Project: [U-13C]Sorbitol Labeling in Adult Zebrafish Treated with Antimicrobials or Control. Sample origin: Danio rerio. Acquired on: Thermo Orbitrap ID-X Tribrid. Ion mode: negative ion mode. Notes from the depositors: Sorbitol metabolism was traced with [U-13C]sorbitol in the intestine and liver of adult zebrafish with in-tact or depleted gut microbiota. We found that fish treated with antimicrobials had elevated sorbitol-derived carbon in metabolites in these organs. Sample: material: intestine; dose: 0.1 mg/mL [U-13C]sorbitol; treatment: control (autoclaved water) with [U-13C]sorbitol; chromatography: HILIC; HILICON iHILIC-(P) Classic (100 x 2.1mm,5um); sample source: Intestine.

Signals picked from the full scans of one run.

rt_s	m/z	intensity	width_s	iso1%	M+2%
136	737.494	4.0e4	2	75	-
136	153.473	1.6e4	24	-	-
136	723.980	1.6e4	2	-	-
136	226.119	1.6e4	5	-	-
136	111.020	1.6e4	5	-	-
136	799.597	1.6e4	3	55	-
136	748.486	1.5e4	3	93	-
136	736.489	1.4e4	3	77	-
136	362.193	1.0e4	3	-	-
136	302.172	8.5e3	3	-	-
136	403.220	5.2e3	5	-	-
136	315.168	4.3e3	2	-	-
137	242.176	4.5e4	4	-	-
137	779.592	4.0e4	4	58	-
137	724.486	3.8e4	2	67	-
137	751.509	1.8e4	3	85	-
137	301.628	2.9e4	3	-	-
137	606.379	2.7e4	3	48	-
137	593.371	2.4e4	3	51	-
137	189.088	2.0e4	4	-	-
137	483.272	1.3e4	3	-	-
137	871.533	1.2e4	2	-	-
138	909.550	1.1e5	3	58	28
138	185.009	9.7e4	3	-	-
138	311.169	6.9e4	18	32	-
138	325.184	6.5e4	18	19	-
138	461.249	4.3e4	3	61	-
138	364.180	4.2e4	2	-	-
138	859.533	3.5e4	3	33	-
138	154.087	3.4e4	3	-	-
138	297.153	3.2e4	17	-	-
138	833.518	3.1e4	2	-	-
138	234.080	2.9e4	3	-	-
138	196.025	2.5e4	2	-	-
138	238.108	2.2e4	3	-	-
138	907.535	2.2e4	3	77	-
138	318.167	2.1e4	5	-	-
138	208.061	2.1e4	3	-	-
138	552.330	2.0e4	3	-	-
138	117.929	2.0e4	18	-	-
138	258.145	1.9e4	4	-	-
138	358.296	1.9e4	3	-	-
138	263.013	1.8e4	2	-	-
138	267.139	1.7e4	3	-	-
138	457.236	1.6e4	2	-	-
138	592.364	1.5e4	2	-	-
138	392.211	1.4e4	2	-	-
138	381.192	1.3e4	3	-	-
138	388.180	1.3e4	3	-	-
138	304.151	1.1e4	3	-	-
138	580.362	1.2e5	3	29	-
138	582.378	1.1e5	4	36	-
138	207.012	1.1e5	2	-	-
138	116.934	1.0e5	2	-	-
138	157.087	8.1e4	5	-	-
138	481.236	7.1e4	3	24	-
138	362.164	6.3e4	2	22	-
138	881.518	6.1e4	3	56	-
138	532.279	6.1e4	2	-	-
138	125.900	5.9e4	3	-	-
138	279.995	5.9e4	3	-	-
138	494.325	5.8e4	3	26	-
138	545.315	5.7e4	2	54	-
138	435.252	5.7e4	3	18	-
138	182.045	5.6e4	3	-	-
138	421.272	5.4e4	2	-	-
138	861.549	5.4e4	3	49	25
138	857.518	5.0e4	3	57	-
138	101.061	5.0e4	3	-	-
138	806.498	4.8e4	3	35	-
138	173.424	4.6e4	3	-	-
138	132.827	4.6e4	2	-	-
138	264.091	4.5e4	2	-	-
138	517.284	4.5e4	2	36	-
138	786.529	4.4e4	3	50	-
138	132.825	4.4e4	2	-	-
138	393.241	4.4e4	2	-	-
138	159.102	4.2e4	3	-	-
138	324.021	4.1e4	2	-	-
138	540.367	3.6e4	3	-	-
138	455.221	3.5e4	2	-	-
138	317.106	3.5e4	2	-	-
138	808.513	3.5e4	2	53	-
138	259.064	3.4e4	3	-	-
138	159.066	3.4e4	3	-	-
138	626.346	3.3e4	3	25	-
138	339.200	3.2e4	5	-	-
138	423.288	3.2e4	3	-	-
138	332.117	3.1e4	3	-	-
138	285.126	3.1e4	2	-	-
138	513.289	3.1e4	3	-	-
138	788.544	3.0e4	3	43	-
138	538.352	3.0e4	3	-	-
138	855.503	2.7e4	2	51	-
138	810.529	2.6e4	3	62	-
138	227.092	2.6e4	3	-	-
138	131.035	2.6e4	21	-	-
138	543.299	2.5e4	2	-	-
138	546.282	2.5e4	2	-	-
138	329.190	2.3e4	3	-	-
138	577.374	2.3e4	3	-	-
138	199.097	2.3e4	2	-	-
138	376.143	2.2e4	3	-	-
138	79.957	2.2e4	2	-	-
138	258.044	2.2e4	2	-	-
138	180.030	2.1e4	5	-	-
138	288.054	2.0e4	2	-	-
138	386.164	2.0e4	2	-	-
138	105.955	2.0e4	2	-	-
138	227.128	1.9e4	4	-	-
138	169.087	1.9e4	3	-	-
138	241.072	1.9e4	3	-	-
138	178.051	1.9e4	1	-	-
138	201.076	1.8e4	2	-	-
138	212.834	1.8e4	3	-	-
138	617.273	1.8e4	2	-	-
138	133.077	1.8e4	2	-	-
138	832.512	1.8e4	3	-	-
138	188.075	1.8e4	3	-	-
138	105.970	1.7e4	2	-	-
138	202.079	1.7e4	6	-	-
138	538.314	1.7e4	3	-	-
138	336.148	1.7e4	2	-	-
138	333.112	1.6e4	3	-	-
138	222.080	1.6e4	2	-	-
138	237.124	1.5e4	3	-	-
138	133.076	1.5e4	2	-	-
138	155.071	1.5e4	3	-	-
138	215.092	1.4e4	3	-	-
138	362.128	1.4e4	2	-	-
138	201.113	1.4e4	3	-	-
138	213.963	1.4e4	2	-	-
138	214.145	1.4e4	3	-	-
138	228.160	1.4e4	3	-	-
138	265.147	1.4e4	6	-	-
138	99.926	1.3e4	3	-	-
138	458.222	1.3e4	2	-	-
138	80.975	1.2e4	4	-	-
138	368.280	1.2e4	4	-	-
138	419.215	1.2e4	3	-	-
138	155.035	1.2e4	3	-	-
138	183.102	1.2e4	8	-	-
138	161.082	1.2e4	4	-	-
138	199.108	1.1e4	3	-	-
138	213.076	1.1e4	3	-	-
138	314.208	1.1e4	3	-	-
138	239.092	1.1e4	4	-	-
138	211.097	9.8e3	7	-	-
138	488.315	9.5e3	3	-	-
138	608.393	8.5e3	4	-	-
138	158.939	8.3e3	4	-	-
139	466.294	1.3e5	3	26	-
139	137.024	1.2e5	2	-	-
139	599.320	1.2e5	2	24	-
139	171.012	1.2e5	2	-	-
139	438.299	1.0e5	3	25	-
139	236.004	9.4e4	3	-	-
139	238.075	9.1e4	2	-	-
139	139.007	8.8e4	2	-	-
139	208.065	8.6e4	2	13	-
139	578.346	8.6e4	3	37	-
139	252.054	8.3e4	2	-	-
139	262.075	8.0e4	2	-	-
139	145.087	7.6e4	3	-	-
139	547.294	7.5e4	2	48	-
139	433.236	7.4e4	3	20	-
139	360.148	7.2e4	2	15	-
139	213.023	6.9e4	2	-	-
139	241.012	6.9e4	3	-	-
139	335.098	6.1e4	2	-	-
139	185.082	6.1e4	7	-	-
139	173.009	6.1e4	3	-	-
139	149.944	6.0e4	2	-	-
139	173.118	5.7e4	3	-	-
139	192.981	5.6e4	2	-	-
139	506.325	5.5e4	3	32	-
139	450.299	5.0e4	3	34	-
139	135.971	4.6e4	2	-	-
139	206.049	4.5e4	2	-	-
139	545.279	4.1e4	2	-	-
139	643.289	4.0e4	2	-	-
139	175.097	3.9e4	3	-	-
139	243.009	3.9e4	3	-	-
139	199.007	3.9e4	2	-	-
139	171.066	3.9e4	2	-	-
139	395.257	3.8e4	3	-	-
139	130.931	3.7e4	2	-	-
139	378.159	3.7e4	2	-	-
139	568.268	3.6e4	3	-	-
139	504.310	3.6e4	3	-	-
139	483.116	3.3e4	3	-	-
139	173.423	3.3e4	3	-	-
139	619.289	3.2e4	3	-	-
139	532.322	3.2e4	2	-	-
139	243.044	3.2e4	3	-	-
139	254.049	3.1e4	2	-	-
139	303.072	2.9e4	2	-	-
139	255.088	2.9e4	2	-	-
139	149.061	2.9e4	2	-	-
139	279.102	2.6e4	2	-	-
139	380.175	2.6e4	2	-	-
139	279.614	2.5e4	2	-	-
139	311.140	2.5e4	2	-	-
139	249.078	2.4e4	2	-	-
139	397.187	2.4e4	3	-	-
139	568.362	2.3e4	3	-	-
139	103.957	2.2e4	3	-	-
139	127.897	2.1e4	3	-	-
139	527.268	2.1e4	3	-	-
139	457.154	2.1e4	2	-	-
139	508.341	2.1e4	3	-	-
139	163.076	2.0e4	3	-	-
139	132.868	2.0e4	3	-	-
139	334.133	2.0e4	2	-	-
139	500.278	2.0e4	3	-	-
139	292.122	1.9e4	3	-	-
139	259.580	1.8e4	2	-	-
139	173.093	1.8e4	2	-	-
139	275.059	1.8e4	2	-	-
139	125.899	1.8e4	3	-	-
139	167.035	1.8e4	2	-	-
139	100.933	1.8e4	5	-	-
139	185.118	1.7e4	3	-	-
139	203.092	1.6e4	3	-	-
139	321.095	1.6e4	2	-	-
139	267.586	1.6e4	3	-	-
139	502.293	1.5e4	2	-	-
139	344.219	1.5e4	3	-	-
139	96.960	1.5e4	3	-	-
139	540.330	1.4e4	3	-	-
139	760.511	1.4e4	2	-	-
139	490.331	1.3e4	3	-	-
139	566.382	1.2e4	3	-	-
139	217.108	1.1e4	3	-	-
139	161.045	1.0e4	4	-	-
139	79.956	1.0e4	2	-	-
139	212.104	9.9e3	4	-	-
139	389.204	9.9e3	3	-	-
139	147.030	9.3e3	6	-	-
139	492.310	8.3e3	3	-	-
139	375.189	7.9e3	5	-	-
139	268.031	9.0e4	3	-	-
139	261.007	7.4e4	2	-	-
139	189.113	4.3e4	3	-	-
139	349.053	3.6e4	2	-	-
139	99.009	3.4e4	3	-	-
139	103.957	3.3e4	3	-	-
139	265.056	3.1e4	3	-	-
139	147.012	2.3e4	2	-	-
139	460.284	2.2e4	3	-	-
139	208.985	2.1e4	3	-	-
139	159.030	2.1e4	4	-	-
139	295.112	2.1e4	3	-	-
139	134.047	2.1e4	3	-	-
139	111.009	2.0e4	3	-	-
139	231.123	1.7e4	2	-	-
139	257.077	1.5e4	2	-	-
139	174.023	1.4e4	2	-	-
139	151.040	1.4e4	3	-	-
139	173.045	1.3e4	3	-	-
139	497.167	1.3e4	3	-	-
139	404.175	1.3e4	3	-	-
139	147.066	1.3e4	3	-	-
139	189.076	1.1e4	3	-	-
139	219.098	1.0e4	2	-	-
139	183.066	9.7e3	3	-	-
139	75.009	8.7e3	3	-	-
139	177.040	1.2e5	3	-	-
139	356.103	9.0e4	3	12	-
139	301.104	8.8e4	3	11	-
139	173.082	7.5e4	4	-	-
139	241.083	6.8e4	3	-	-
139	304.078	4.4e4	3	-	-
139	300.192	2.0e4	4	-	-
139	296.082	1.8e4	3	-	-
139	175.072	1.6e4	3	-	-
139	203.128	1.2e4	4	-	-
139	146.025	1.0e4	17	-	-
139	99.020	8.2e3	3	-	-
140	121.041	1.1e4	3	-	-
140	295.191	6.2e3	5	-	-
140	317.099	6.0e3	2	-	-
140	348.177	5.7e3	3	-	-
140	120.038	4.4e4	10	-	-
140	261.128	4.3e4	5	7	-
140	250.093	1.1e4	2	-	-
140	111.020	5.5e3	2	-	-
140	191.107	4.3e3	12	-	-
140	115.076	4.2e3	5	-	-
140	269.249	3.7e3	2	-	-
140	351.115	3.6e3	2	-	-
140	219.014	3.4e3	5	-	-
141	233.154	5.0e3	17	-	-
141	441.224	4.5e3	3	-	-
141	179.046	4.5e3	15	-	-
141	263.140	3.3e4	5	16	-
141	124.051	7.6e3	4	-	-
142	145.014	3.6e4	5	-	-
142	496.268	6.6e3	5	-	-
142	206.012	5.0e3	5	-	-
142	340.115	5.0e3	5	-	-
143	277.119	1.3e4	5	15	-
143	99.009	8.4e3	5	-	-
143	114.019	6.3e3	3	-	-
143	206.082	4.3e3	5	-	-
143	289.056	4.1e3	4	-	-
143	173.010	3.4e3	6	-	-
143	145.051	3.5e4	9	-	-
143	330.203	9.3e3	8	15	-
144	284.269	3.7e3	4	-	-
146	99.020	3.8e3	5	-	-
146	514.285	1.1e5	6	21	3
146	229.156	5.3e4	8	8	-
146	157.123	5.1e4	18	-	-
147	172.098	1.9e4	7	-	-
147	220.028	1.1e4	5	-	-
147	85.030	1.2e5	9	-	-
148	99.009	1.1e4	2	-	-
148	193.087	7.2e3	7	-	-
148	286.177	4.4e3	10	-	-
149	316.166	9.9e3	9	20	-
149	75.009	3.6e3	13	-	-
150	187.098	3.6e3	6	-	-
151	194.049	4.2e3	7	-	-
152	87.045	7.8e3	13	-	-
152	127.040	1.1e4	7	-	-
153	94.981	5.5e4	13	-	-
153	120.038	2.1e4	5	-	-
153	128.036	3.7e3	3	-	-
154	556.368	4.9e3	6	47	-
154	160.043	3.8e3	6	-	-
155	111.009	6.4e3	6	-	-
155	221.066	6.1e3	6	-	-
155	147.030	3.3e3	13	-	-
156	221.068	4.0e3	6	-	-
156	101.025	3.4e3	5	-	-
157	96.960	1.1e4	5	-	-
157	101.061	3.6e3	8	-	-
157	193.023	8.8e3	8	-	-
158	327.135	4.2e3	9	27	-
159	293.178	5.3e3	8	-	-
159	233.032	5.2e3	4	-	-
159	71.014	3.3e3	5	-	-
160	290.063	1.4e4	9	10	-
160	193.024	4.1e3	9	-	-
160	227.069	6.4e3	7	18	-
160	134.866	5.0e3	13	-	-
161	287.088	8.8e3	7	-	-
161	263.044	5.1e3	7	-	-
161	247.112	1.1e4	10	12	-
161	227.067	1.0e4	9	11	-
161	248.975	4.0e3	6	-	-
162	99.020	3.6e3	5	-	-
164	390.323	5.8e3	20	-	-
164	215.140	3.6e3	13	-	-
164	121.032	5.4e3	10	-	-
164	192.033	4.6e3	7	-	-
165	217.004	5.4e3	10	-	-
166	132.868	8.4e3	31	-	-
166	71.014	3.0e4	7	-	-
166	190.054	7.7e3	7	-	-
167	99.009	3.7e4	10	-	-
167	265.119	6.1e3	9	-	-
167	273.145	4.0e3	11	14	-
168	133.050	4.8e3	9	-	-
168	259.129	3.9e3	14	-	-
169	111.009	5.6e3	3	-	-
169	147.946	3.9e3	25	-	-
169	186.113	8.1e3	10	10	-
169	316.188	3.3e3	11	20	-
170	101.024	1.7e4	9	-	-
170	99.009	3.9e4	10	-	-
170	131.035	8.0e3	20	-	-
170	124.040	3.3e3	39	-	-
172	120.038	2.1e4	11	-	-
172	377.310	1.1e4	16	-	-
172	300.193	5.4e3	20	25	-
172	145.087	5.3e3	14	-	-
172	158.082	4.6e3	11	-	-
172	187.024	3.5e3	9	-	-
173	119.037	1.5e4	15	-	-
173	187.097	7.4e3	13	10	-
173	227.201	3.5e3	16	-	-
173	147.030	3.9e3	11	-	-
174	376.307	6.8e4	15	-	-
174	498.326	1.1e4	11	-	-
174	151.043	5.4e3	25	-	-
175	73.030	4.9e4	10	-	-
175	268.111	3.6e3	10	-	-
175	78.959	3.3e3	37	-	-
176	267.109	3.6e4	10	-	-
176	233.030	2.3e4	49	-	-
176	114.936	8.1e3	14	-	-
176	75.009	5.2e3	4	-	-
177	159.066	6.1e3	26	-	-
177	172.958	4.3e3	34	-	-
177	499.329	3.7e3	8	-	-
178	88.004	4.3e3	56	-	-
179	143.991	6.1e3	47	-	-
179	174.956	3.3e3	4	-	-
